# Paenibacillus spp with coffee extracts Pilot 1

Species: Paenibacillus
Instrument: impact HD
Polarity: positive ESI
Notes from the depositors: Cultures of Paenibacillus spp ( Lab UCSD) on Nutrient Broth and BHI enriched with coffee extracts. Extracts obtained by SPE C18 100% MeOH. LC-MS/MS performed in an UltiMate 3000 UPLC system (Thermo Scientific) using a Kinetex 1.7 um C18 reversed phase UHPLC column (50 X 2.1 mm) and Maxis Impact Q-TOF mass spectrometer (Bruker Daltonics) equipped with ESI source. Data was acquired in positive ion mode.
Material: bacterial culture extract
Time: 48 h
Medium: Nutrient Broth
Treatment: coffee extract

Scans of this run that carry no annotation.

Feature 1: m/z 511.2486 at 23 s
<peaks>
127.061 = 999
155.059 = 760
187.088 = 551
357.168 = 332
511.252 = 331
454.225 = 190
70.032 = 179
325.140 = 157
244.114 = 156
268.117 = 155
171.055 = 111
156.060 = 97
250.104 = 97
129.077 = 95
</peaks>

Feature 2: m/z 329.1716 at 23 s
<peaks>
127.061 = 999
155.059 = 639
120.054 = 375
70.031 = 355
169.112 = 192
166.065 = 130
173.071 = 76
128.064 = 60
129.076 = 59
110.043 = 51
272.147 = 45
197.109 = 44
84.049 = 44
156.061 = 38
</peaks>

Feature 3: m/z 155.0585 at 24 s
<peaks>
155.059 = 999
70.032 = 943
82.034 = 516
127.061 = 462
85.008 = 225
98.031 = 91
138.029 = 86
83.040 = 77
99.063 = 77
95.033 = 55
136.010 = 47
71.035 = 44
153.041 = 43
110.035 = 41
</peaks>

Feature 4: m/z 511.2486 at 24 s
<peaks>
187.088 = 999
127.061 = 828
155.059 = 746
244.114 = 372
129.077 = 255
511.253 = 244
357.168 = 241
70.032 = 238
268.118 = 157
343.187 = 155
156.057 = 148
454.225 = 139
110.043 = 124
325.140 = 123
</peaks>

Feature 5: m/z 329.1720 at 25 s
<peaks>
120.054 = 999
166.065 = 308
127.061 = 213
155.059 = 135
70.032 = 75
121.058 = 58
103.026 = 51
131.024 = 38
169.112 = 38
</peaks>

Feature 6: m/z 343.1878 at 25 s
<peaks>
187.088 = 999
127.061 = 569
155.059 = 444
70.032 = 257
244.114 = 250
110.044 = 89
188.091 = 78
129.077 = 69
227.086 = 60
72.048 = 57
157.074 = 43
128.064 = 41
156.060 = 38
226.102 = 36
</peaks>

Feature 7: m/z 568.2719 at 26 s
<peaks>
127.061 = 999
155.059 = 956
244.114 = 637
568.275 = 465
414.191 = 353
129.077 = 352
189.068 = 340
187.088 = 327
173.071 = 279
70.032 = 262
566.290 = 237
268.116 = 210
511.246 = 203
171.055 = 200
</peaks>

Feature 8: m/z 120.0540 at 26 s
<peaks>
103.025 = 999
91.024 = 632
77.006 = 470
95.019 = 224
120.053 = 221
118.038 = 198
102.017 = 150
104.027 = 143
105.016 = 117
81.002 = 63
92.028 = 58
65.003 = 30
</peaks>

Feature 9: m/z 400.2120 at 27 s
<peaks>
155.059 = 999
244.114 = 927
127.061 = 760
141.078 = 512
169.076 = 496
226.102 = 377
301.139 = 350
70.032 = 345
198.105 = 127
129.077 = 122
254.135 = 121
147.053 = 117
245.117 = 113
156.061 = 106
</peaks>

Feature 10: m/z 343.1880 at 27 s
<peaks>
187.088 = 999
127.061 = 606
155.059 = 434
70.032 = 280
244.114 = 246
110.043 = 106
129.077 = 97
72.048 = 77
188.091 = 70
86.066 = 62
227.086 = 52
84.050 = 50
141.078 = 45
128.063 = 41
</peaks>

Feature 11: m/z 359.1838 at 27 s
<peaks>
189.067 = 999
86.029 = 380
127.061 = 308
143.094 = 263
129.077 = 255
86.065 = 189
155.059 = 180
70.032 = 150
84.049 = 135
110.043 = 95
190.071 = 75
147.053 = 72
244.114 = 67
175.098 = 60
</peaks>

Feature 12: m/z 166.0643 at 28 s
<peaks>
120.054 = 999
103.025 = 958
91.024 = 117
93.040 = 79
104.029 = 60
121.057 = 57
77.006 = 52
79.022 = 50
</peaks>
